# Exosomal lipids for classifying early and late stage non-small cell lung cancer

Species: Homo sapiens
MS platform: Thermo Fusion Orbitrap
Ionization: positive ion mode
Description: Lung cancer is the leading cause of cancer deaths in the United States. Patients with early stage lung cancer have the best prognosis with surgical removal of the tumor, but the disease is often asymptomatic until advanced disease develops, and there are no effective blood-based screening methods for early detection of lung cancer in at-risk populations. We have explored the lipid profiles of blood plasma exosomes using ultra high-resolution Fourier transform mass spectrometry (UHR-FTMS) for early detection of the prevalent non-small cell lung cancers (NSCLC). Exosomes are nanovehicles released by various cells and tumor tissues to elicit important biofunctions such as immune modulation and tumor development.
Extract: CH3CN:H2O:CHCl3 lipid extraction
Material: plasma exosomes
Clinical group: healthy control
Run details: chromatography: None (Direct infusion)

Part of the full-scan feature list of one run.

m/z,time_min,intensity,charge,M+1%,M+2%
469.162,1.14,1.2e5,-,-,-
316.212,1.23,2.5e7,-,-,-
333.206,1.67,1.4e5,-,-,-
876.801,1.76,7.2e5,-,-,-
350.207,1.76,1.5e5,-,-,-
316.212,1.85,2.8e7,-,-,-
389.257,1.85,1.5e6,-,-,-
850.786,1.85,4.9e5,-,-,-
418.265,1.85,1.5e5,-,-,-
533.456,1.85,1.4e5,-,-,-
376.298,1.85,1.4e5,-,-,-
229.272,1.85,1.3e5,-,-,-
456.405,1.85,1.3e5,-,-,-
397.201,1.85,1.3e5,-,-,-
358.259,1.85,1.2e5,-,-,-
741.555,1.85,1.2e5,-,-,-
342.212,1.85,1.2e5,-,-,-
228.232,1.85,1.1e5,-,-,-
531.468,1.94,1.5e5,-,-,-
468.247,1.94,1.4e5,-,-,-
780.551,1.94,1.3e5,-,-,-
402.233,1.94,1.2e5,-,-,-
379.228,2.12,1.8e5,-,-,-
787.506,2.48,1.6e5,-,-,-
316.212,2.57,3.3e7,-,-,-
288.290,2.57,1.1e7,-,-,-
764.574,2.57,2.8e6,1,52,12
503.325,2.57,2.3e6,-,-,-
389.257,2.57,1.8e6,1,12,-
750.559,2.57,1.7e6,1,39,-
778.590,2.57,1.1e6,1,51,-
566.570,2.57,2.0e5,-,-,-
714.536,2.57,1.9e5,-,-,-
740.464,2.57,1.9e5,-,-,-
812.616,2.57,1.7e5,-,-,-
475.237,2.57,1.7e5,-,-,-
462.291,2.57,1.7e5,-,-,-
222.157,2.57,1.7e5,-,-,-
246.270,2.57,1.6e5,-,-,-
330.212,2.57,1.6e5,-,-,-
520.421,2.57,1.6e5,-,-,-
225.112,2.57,1.6e5,-,-,-
374.238,2.57,1.6e5,-,-,-
834.754,2.57,1.6e5,-,-,-
697.441,2.57,1.6e5,-,-,-
504.301,2.57,1.5e5,-,-,-
526.361,2.57,1.5e5,-,-,-
209.190,2.57,1.5e5,-,-,-
358.222,2.57,1.5e5,-,-,-
650.396,2.57,1.4e5,-,-,-
503.306,2.66,2.0e5,-,-,-
522.338,2.66,1.8e5,-,-,-
394.754,2.66,1.7e5,-,-,-
333.207,2.66,1.6e5,-,-,-
601.397,2.75,6.9e5,-,-,-
737.436,2.75,2.6e5,-,-,-
734.453,2.75,2.0e5,-,-,-
463.801,2.75,2.0e5,-,-,-
499.374,2.75,1.9e5,-,-,-
347.226,2.75,1.9e5,-,-,-
546.312,2.75,1.8e5,-,-,-
444.244,2.75,1.6e5,-,-,-
300.309,2.75,1.4e5,-,-,-
504.389,2.84,1.8e5,-,-,-
278.687,3.02,2.4e5,-,-,-
506.317,3.02,2.2e5,-,-,-
282.279,3.02,2.0e5,-,-,-
605.373,3.02,1.7e5,-,-,-
690.618,3.02,1.5e5,-,-,-
394.199,3.02,1.5e5,-,-,-
342.212,3.02,1.5e5,-,-,-
390.261,3.02,1.5e5,-,-,-
225.149,3.02,1.3e5,-,-,-
446.296,3.11,1.9e5,-,-,-
251.164,3.11,1.5e5,-,-,-
316.212,3.20,1.7e7,-,-,-
572.845,3.38,1.4e5,-,-,-
252.166,3.38,1.2e5,-,-,-
542.927,3.38,1.0e5,-,-,-
474.940,3.56,1.4e5,-,-,-
370.355,3.56,1.3e5,-,-,-
294.939,3.65,3.3e5,-,-,-
832.563,3.65,1.2e5,-,-,-
362.759,3.91,2.1e5,-,-,-
209.190,3.91,1.2e5,-,-,-
418.265,3.91,1.2e5,-,-,-
474.255,3.91,1.2e5,-,-,-
299.162,4.00,1.5e5,-,-,-
203.107,4.00,1.4e5,-,-,-
821.742,4.00,1.1e5,-,-,-
504.858,4.09,1.2e5,-,-,-
469.183,4.09,1.1e5,-,-,-
316.212,4.36,3.4e7,-,-,-
219.174,4.36,1.2e7,-,-,-
245.267,4.36,3.3e6,1,6,-
608.385,4.36,2.5e6,1,32,-
648.380,4.36,2.0e6,-,-,-
389.257,4.36,2.0e6,-,-,-
764.574,4.36,1.8e6,1,56,-
906.710,4.36,1.2e6,1,61,23
299.306,4.36,1.1e6,-,-,-
750.559,4.36,9.6e5,1,56,-
862.684,4.36,8.3e5,-,-,-
778.590,4.36,7.3e5,-,-,-
736.433,4.36,7.2e5,-,-,-
760.585,4.36,6.6e5,-,-,-
601.397,4.36,6.1e5,-,-,-
696.438,4.36,5.8e5,-,-,-
850.786,4.36,5.4e5,-,-,-
934.741,4.36,4.7e5,-,-,-
693.410,4.36,4.5e5,-,-,-
780.459,4.36,3.6e5,-,-,-
658.468,4.36,2.6e5,-,-,-
522.340,4.36,2.4e5,-,-,-
299.269,4.36,2.3e5,-,-,-
504.265,4.36,2.2e5,-,-,-
522.338,4.36,2.1e5,-,-,-
690.391,4.36,2.1e5,-,-,-
252.166,4.36,2.1e5,-,-,-
333.283,4.36,2.0e5,-,-,-
257.179,4.36,2.0e5,-,-,-
458.260,4.36,2.0e5,-,-,-
698.541,4.36,2.0e5,-,-,-
379.249,4.36,2.0e5,-,-,-
530.354,4.36,1.8e5,-,-,-
504.302,4.36,1.8e5,-,-,-
239.128,4.36,1.7e5,-,-,-
217.083,4.36,1.7e5,-,-,-
901.805,4.36,1.5e5,-,-,-
574.380,4.36,1.5e5,-,-,-
562.307,4.36,1.5e5,-,-,-
566.570,4.36,1.5e5,-,-,-
788.616,4.36,1.4e5,-,-,-
1203.892,4.45,1.9e5,-,-,-
209.154,4.45,1.7e5,-,-,-
325.163,4.81,1.3e5,-,-,-
702.863,4.90,2.4e5,-,-,-
294.939,4.90,2.0e5,-,-,-
261.185,4.90,9.8e4,-,-,-
333.207,5.08,2.4e5,-,-,-
832.563,5.08,1.4e5,-,-,-
1048.773,5.08,1.4e5,-,-,-
468.245,5.08,1.2e5,-,-,-
316.212,5.17,3.1e7,-,-,-
327.201,5.17,2.5e6,1,16,-
389.257,5.17,2.1e6,-,-,-
195.123,5.17,1.8e6,-,-,-
764.574,5.17,1.3e6,1,53,-
692.406,5.17,1.1e6,-,-,-
652.411,5.17,1.1e6,1,35,-
283.175,5.17,1.0e6,-,-,-
690.427,5.17,3.6e5,-,-,-
377.233,5.17,3.1e5,-,-,-
335.223,5.17,2.3e5,-,-,-
658.468,5.17,2.2e5,-,-,-
537.572,5.17,2.1e5,-,-,-
357.236,5.17,2.1e5,-,-,-
462.291,5.17,1.9e5,-,-,-
574.307,5.17,1.9e5,-,-,-
788.537,5.17,1.9e5,-,-,-
605.373,5.17,1.8e5,-,-,-
221.181,5.17,1.8e5,-,-,-
592.318,5.17,1.8e5,-,-,-
300.309,5.17,1.7e5,-,-,-
690.618,5.17,1.7e5,-,-,-
546.312,5.17,1.7e5,-,-,-
444.244,5.17,1.7e5,-,-,-
470.260,5.17,1.7e5,-,-,-
808.585,5.17,1.7e5,-,-,-
330.212,5.17,1.7e5,-,-,-
402.233,5.17,1.6e5,-,-,-
530.281,5.17,1.6e5,-,-,-
490.322,5.17,1.5e5,-,-,-
568.406,5.17,1.5e5,-,-,-
475.237,5.17,1.5e5,-,-,-
225.112,5.17,1.5e5,-,-,-
239.091,5.17,1.4e5,-,-,-
381.297,5.17,1.4e5,-,-,-
458.348,5.17,1.4e5,-,-,-
418.265,5.17,1.3e5,-,-,-
222.157,5.17,1.3e5,-,-,-
601.397,5.26,5.7e5,-,-,-
614.442,5.26,3.6e5,-,-,-
863.687,5.26,3.3e5,-,-,-
488.270,5.26,2.3e5,-,-,-
443.272,5.26,2.2e5,-,-,-
313.209,5.26,2.1e5,-,-,-
275.162,5.26,2.1e5,-,-,-
416.257,5.26,2.0e5,-,-,-
499.275,5.26,2.0e5,-,-,-
376.815,5.26,2.0e5,-,-,-
738.647,5.26,2.0e5,-,-,-
588.359,5.26,1.9e5,-,-,-
503.275,5.26,1.9e5,-,-,-
282.191,5.26,1.8e5,-,-,-
201.241,5.26,1.8e5,-,-,-
344.207,5.26,1.7e5,-,-,-
1095.688,5.26,1.6e5,-,-,-
237.148,5.26,1.6e5,-,-,-
494.405,5.26,1.5e5,-,-,-
